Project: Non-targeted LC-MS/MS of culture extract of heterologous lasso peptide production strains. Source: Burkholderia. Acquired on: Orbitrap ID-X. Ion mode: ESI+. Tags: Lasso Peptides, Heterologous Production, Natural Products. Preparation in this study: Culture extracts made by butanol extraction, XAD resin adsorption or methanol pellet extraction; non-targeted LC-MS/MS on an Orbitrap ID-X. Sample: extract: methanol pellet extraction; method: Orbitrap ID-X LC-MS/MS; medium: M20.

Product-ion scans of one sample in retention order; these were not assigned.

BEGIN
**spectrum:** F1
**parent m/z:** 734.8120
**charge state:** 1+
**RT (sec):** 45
#mass/charge  rel_int
106.9530  19
122.9159  12
122.9272  84
174.9421  32
190.9164  21
191.0814  7
226.9572  14
242.9008  10
242.9316  100
258.9059  62
326.8951  8
378.9107  22
394.8850  17
446.9002  8
END

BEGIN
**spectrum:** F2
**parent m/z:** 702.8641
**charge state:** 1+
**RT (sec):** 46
#mass/charge  rel_int
90.9779  32
122.9265  17
158.9667  41
226.9556  100
360.7999  10
362.7974  13
362.9333  18
482.7459  16
498.7196  15
502.7405  17
504.7398  37
520.7134  25
572.7294  10
588.7015  14
END

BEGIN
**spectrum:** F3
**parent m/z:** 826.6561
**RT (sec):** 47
#mass/charge  rel_int
112.8956  100
114.8929  39
174.8965  30
196.8784  35
212.8523  47
486.7693  17
502.7429  31
526.7609  17
582.6824  25
628.7075  35
644.6846  28
650.6884  34
666.6625  49
734.6450  22
END

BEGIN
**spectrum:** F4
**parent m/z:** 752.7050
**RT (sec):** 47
#mass/charge  rel_int
112.8956  100
114.8930  48
180.9043  20
195.9778  12
196.8783  61
212.8524  96
320.8095  12
336.7822  17
344.8266  12
360.7995  13
409.8807  16
486.7685  14
527.8037  13
600.8942  12
END

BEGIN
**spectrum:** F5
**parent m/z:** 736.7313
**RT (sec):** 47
#mass/charge  rel_int
112.8974  100
114.8949  43
180.9070  20
196.8813  87
212.8558  69
320.8140  19
336.7884  12
393.9114  12
405.0311  14
409.8865  20
511.8336  15
527.8088  13
600.9076  16
616.8786  23
END

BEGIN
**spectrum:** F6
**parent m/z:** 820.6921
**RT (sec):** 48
#mass/charge  rel_int
112.8957  100
114.8929  41
180.9051  12
195.9776  22
196.8782  31
212.8525  41
245.9547  10
381.0806  11
405.0257  41
421.0007  30
478.9572  29
568.9497  9
584.9203  17
616.8733  24
END

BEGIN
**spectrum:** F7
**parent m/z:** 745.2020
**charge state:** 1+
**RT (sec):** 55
#mass/charge  rel_int
120.0674  31
130.0520  51
138.0572  52
164.0734  42
177.0360  100
186.0795  30
204.0903  89
226.0753  43
231.0477  74
244.0862  52
249.1131  44
355.0810  56
421.0933  41
550.1362  29
END

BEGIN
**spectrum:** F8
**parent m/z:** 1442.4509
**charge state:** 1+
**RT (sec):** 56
#mass/charge  rel_int
128.0714  8
173.0935  47
239.1046  15
249.1098  13
284.1267  8
302.1381  43
333.1818  9
373.1758  14
445.1993  18
462.2240  14
516.2347  33
605.2842  53
701.3046  18
790.3547  100
END

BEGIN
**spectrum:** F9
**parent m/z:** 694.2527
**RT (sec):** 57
#mass/charge  rel_int
95.9987  4
120.0656  22
136.0620  23
231.0977  13
236.0791  12
249.1088  35
254.0892  100
276.3252  5
348.0710  9
370.0555  14
500.3586  4
604.3511  4
683.5226  4
END

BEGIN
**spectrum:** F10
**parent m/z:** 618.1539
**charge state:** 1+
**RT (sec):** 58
#mass/charge  rel_int
119.0096  5
120.9659  9
136.0607  5
142.0471  34
152.0317  12
158.0434  37
234.9984  8
250.0941  11
271.0905  100
272.0768  5
370.0528  67
END

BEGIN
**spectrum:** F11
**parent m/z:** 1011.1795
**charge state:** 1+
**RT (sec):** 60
#mass/charge  rel_int
136.0616  100
232.0830  28
250.0938  3
348.0700  18
428.0373  87
444.0942  4
481.9552  4
524.0569  55
542.0678  37
594.9827  2
664.1168  20
717.0175  3
END

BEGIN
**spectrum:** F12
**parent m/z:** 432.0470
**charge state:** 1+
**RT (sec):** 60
#mass/charge  rel_int
170.9980  42
197.9851  100
198.9931  42
200.0009  91
215.9959  26
217.0040  24
218.0112  20
241.0040  42
260.9938  32
281.0230  27
283.0385  36
284.9954  68
303.0052  32
327.0290  36
END

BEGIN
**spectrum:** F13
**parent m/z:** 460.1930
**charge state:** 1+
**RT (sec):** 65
#mass/charge  rel_int
190.0723  9
194.0673  4
206.0673  31
218.0674  16
236.0780  33
254.0884  100
END

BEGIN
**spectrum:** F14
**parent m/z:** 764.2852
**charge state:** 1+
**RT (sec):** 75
#mass/charge  rel_int
244.1083  13
246.1239  2
314.1259  2
317.1239  3
331.1519  3
341.1357  37
342.1206  2
359.1461  100
377.1572  45
388.1352  2
604.2233  6
621.2487  4
746.2704  8
764.2796  3
END

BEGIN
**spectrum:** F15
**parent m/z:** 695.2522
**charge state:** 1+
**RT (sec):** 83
#mass/charge  rel_int
127.0866  29
185.0716  8
218.1288  29
228.1136  31
239.2031  5
246.1245  100
246.1495  7
290.1146  39
327.0919  5
388.1373  14
END

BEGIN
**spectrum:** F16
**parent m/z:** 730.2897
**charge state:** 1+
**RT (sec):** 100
#mass/charge  rel_int
102.0571  16
141.1054  43
169.1011  38
221.0822  13
227.1084  33
228.1398  10
238.1243  10
256.1355  36
371.1661  29
389.1776  100
395.1671  10
421.1823  10
439.1941  47
510.2328  24
END

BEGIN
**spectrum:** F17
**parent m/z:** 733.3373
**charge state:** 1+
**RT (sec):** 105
#mass/charge  rel_int
84.0456  30
101.0724  39
129.0675  7
169.1364  64
197.1319  36
235.0968  25
285.1251  9
298.1818  17
346.1321  8
400.1904  11
413.2124  10
431.2224  100
499.2601  19
559.2825  7
END

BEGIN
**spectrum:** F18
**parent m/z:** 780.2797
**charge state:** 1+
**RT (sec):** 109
#mass/charge  rel_int
190.8049  3
238.0933  5
260.1026  44
312.1121  3
330.1226  3
333.1172  3
357.1302  51
375.1412  100
375.1960  3
388.1350  8
393.1520  45
762.2631  5
780.2751  6
END

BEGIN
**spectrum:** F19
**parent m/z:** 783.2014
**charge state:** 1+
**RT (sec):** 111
#mass/charge  rel_int
369.0856  31
422.0888  34
466.1068  85
493.1313  31
509.1196  32
519.1348  33
536.1340  100
537.1422  84
562.1506  77
580.1600  72
606.1763  60
621.1870  51
677.1786  33
739.1771  51
END

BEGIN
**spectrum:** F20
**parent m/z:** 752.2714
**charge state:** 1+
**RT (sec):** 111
#mass/charge  rel_int
192.0624  12
321.1052  14
348.1169  16
349.1015  31
365.0955  11
366.1271  15
367.1118  100
410.1176  13
413.1548  13
450.1490  58
478.1423  62
496.1539  56
607.1854  31
625.1970  22
END

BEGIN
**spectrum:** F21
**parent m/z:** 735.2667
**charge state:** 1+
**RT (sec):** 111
#mass/charge  rel_int
168.0673  3
186.0784  3
241.0852  3
260.1256  4
327.1242  4
328.1298  6
329.1299  3
345.1372  58
346.1401  100
347.1427  52
348.1445  27
388.1404  4
389.1444  3
390.1487  7
END

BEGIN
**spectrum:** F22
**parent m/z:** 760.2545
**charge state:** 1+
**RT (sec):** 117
#mass/charge  rel_int
148.0616  7
168.0669  15
214.0732  9
241.0843  13
259.0948  16
345.1342  100
372.1457  43
373.1299  72
438.1580  8
456.1678  21
484.1624  29
501.1899  11
613.2061  11
760.2590  27
END

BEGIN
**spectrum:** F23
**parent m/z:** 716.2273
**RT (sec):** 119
#mass/charge  rel_int
120.0470  7
168.0691  3
180.0927  6
192.0563  4
214.0762  8
241.0878  8
259.0991  5
268.0549  3
268.0900  37
311.0520  8
311.0969  100
329.1087  3
343.1234  5
388.1457  13
END

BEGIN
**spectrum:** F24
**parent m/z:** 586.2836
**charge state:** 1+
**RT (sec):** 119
#mass/charge  rel_int
179.0693  5
184.1079  12
186.1239  14
195.0748  8
212.1039  100
241.0845  7
266.1513  15
311.1729  45
345.1331  38
346.1349  48
408.2143  8
427.1819  9
444.2105  51
453.2480  14
END

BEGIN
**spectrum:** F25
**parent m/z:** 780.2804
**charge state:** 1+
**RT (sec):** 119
#mass/charge  rel_int
216.1128  3
238.0933  4
260.1027  37
329.1371  2
330.1159  3
333.1200  2
347.1449  4
357.1303  47
375.0848  3
375.1412  100
388.1343  6
393.1523  42
762.2632  5
780.2805  4
END

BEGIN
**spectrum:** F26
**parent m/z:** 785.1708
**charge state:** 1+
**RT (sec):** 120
#mass/charge  rel_int
356.0685  16
388.0593  11
399.0745  14
400.0606  23
417.0855  21
418.0710  39
431.0658  10
465.0859  17
483.0967  81
508.1264  13
510.1034  20
511.0915  100
528.1180  63
594.1289  27
END

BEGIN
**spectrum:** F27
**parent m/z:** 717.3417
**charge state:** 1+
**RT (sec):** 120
#mass/charge  rel_int
84.0820  94
129.1042  100
180.1154  10
195.1148  11
268.0874  15
269.0911  15
272.1267  8
300.1236  10
311.0952  41
312.0978  31
428.2204  7
446.2332  27
469.2477  7
487.2562  10
END

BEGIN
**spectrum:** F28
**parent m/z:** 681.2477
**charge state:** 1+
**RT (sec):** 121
#mass/charge  rel_int
174.0566  26
191.0833  100
206.9704  4
214.0723  10
217.0634  23
233.7653  4
241.0836  8
259.0934  5
343.1170  12
388.1411  29
440.6567  4
596.2273  22
END

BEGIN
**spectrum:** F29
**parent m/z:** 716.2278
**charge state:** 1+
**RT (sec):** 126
#mass/charge  rel_int
120.0445  7
166.0722  2
168.0655  4
192.0516  4
196.0604  2
214.0711  8
241.0820  7
259.0923  5
268.0829  38
311.0886  100
329.0985  5
343.1132  6
388.1346  14
END

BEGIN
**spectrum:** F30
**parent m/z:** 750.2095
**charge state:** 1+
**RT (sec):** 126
#mass/charge  rel_int
243.0958  5
268.2506  5
324.9981  5
362.1001  11
363.0825  100
446.1199  48
474.1130  29
492.1252  32
534.8976  6
575.1528  7
603.1569  18
621.1649  9
637.0427  6
750.2122  68
END
